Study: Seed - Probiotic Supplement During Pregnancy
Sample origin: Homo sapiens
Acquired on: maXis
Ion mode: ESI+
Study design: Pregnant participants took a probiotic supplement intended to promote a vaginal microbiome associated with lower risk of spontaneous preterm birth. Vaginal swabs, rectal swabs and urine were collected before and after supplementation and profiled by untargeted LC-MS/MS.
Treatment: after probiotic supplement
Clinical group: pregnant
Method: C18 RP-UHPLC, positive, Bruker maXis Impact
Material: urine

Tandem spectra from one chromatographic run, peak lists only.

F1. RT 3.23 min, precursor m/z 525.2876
525.2900:100 464.2627:4

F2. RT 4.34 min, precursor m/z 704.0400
644.0107:100 138.0550:31 204.0857:23 186.0778:19 645.0109:11 222.0961:10 205.0916:8 126.0536:8 168.0681:8 286.2620:7 285.2553:7 135.1164:5

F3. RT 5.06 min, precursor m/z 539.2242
363.1913:100 539.2197:44 221.0023:34 364.1911:19 381.1990:6 104.9917:5 116.9946:5 255.2100:5

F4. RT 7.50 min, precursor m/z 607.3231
607.3248:100 605.3068:5

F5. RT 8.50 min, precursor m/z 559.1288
559.1292:100 283.0534:4

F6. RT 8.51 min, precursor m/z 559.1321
559.1319:100 184.8883:3

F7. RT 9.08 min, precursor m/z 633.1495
633.1498:100 357.0692:3 355.0656:1 356.0719:1 281.0461:1 358.0680:1 287.0056:1 343.0182:1 300.0610:1 223.0642:1 285.0077:1 373.1102:1 225.0530:1

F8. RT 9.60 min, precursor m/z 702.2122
355.0697:100 223.0626:44 299.0627:37 356.0702:30 359.0294:24 357.0679:21 371.0998:18 225.0427:18 285.0115:18 429.0909:17 341.0202:17 281.0504:13 207.0325:13 360.0302:11 224.0641:9 373.0906:9 431.0794:9 430.0948:8 342.0169:8 372.1011:8 149.0431:7 286.0124:7 445.1187:7 644.0069:6

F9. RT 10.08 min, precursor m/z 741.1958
299.0613:100 281.0504:67 359.0295:47 149.0440:36 415.0370:34 341.0216:32 355.0711:27 221.0848:23 300.0606:22 239.0954:19 147.0651:19 360.0284:19 225.0432:19 73.0463:17 282.0534:16 285.0075:15 361.0273:15 429.0920:15 344.9736:14 342.0202:13 301.0583:11 416.0399:10 167.0561:10 240.0945:10 207.0294:9 283.0500:8 356.0700:8 343.0111:8

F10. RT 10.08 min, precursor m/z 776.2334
355.0716:100 356.0707:31 371.0989:29 359.0287:26 299.0619:22 223.0636:22 429.0875:18 281.0501:17 357.0659:15 267.0002:13 285.0104:13 225.0514:12 341.0214:12 301.0603:10 282.0534:8 372.1028:8 297.0865:8 431.0886:8 149.0451:7 358.0647:7 284.8178:6 73.0454:5 300.0648:5 504.1033:5 190.9042:5 415.0370:5 373.1011:5 361.0454:5

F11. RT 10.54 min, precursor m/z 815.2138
355.0699:100 299.0610:51 281.0512:37 221.0844:30 285.0107:28 356.0700:27 239.0942:26 359.0279:22 225.0431:19 149.0450:18 357.0669:18 167.0549:16 415.0396:14 300.0611:13 147.0670:12 341.0155:12 282.0503:11 266.9987:10 240.0967:9 400.9856:8 301.0604:8 344.9784:7 222.0877:6 73.0468:6 429.0905:6 223.0828:5 326.9676:5 207.0307:4

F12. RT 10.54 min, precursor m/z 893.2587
355.0690:100 356.0707:36 371.1007:28 299.0616:27 359.0289:24 429.0877:23 357.0677:20 223.0632:16 341.0191:16 281.0511:15 149.0439:12 430.0910:12 239.0957:11 285.0108:10 221.0826:10 445.1200:10 360.0284:10 372.1020:9 415.0349:9 431.0843:8 300.0602:7 266.9988:6 373.0912:5 301.0633:5 73.0488:5 225.0408:5 503.1065:5 297.0847:5
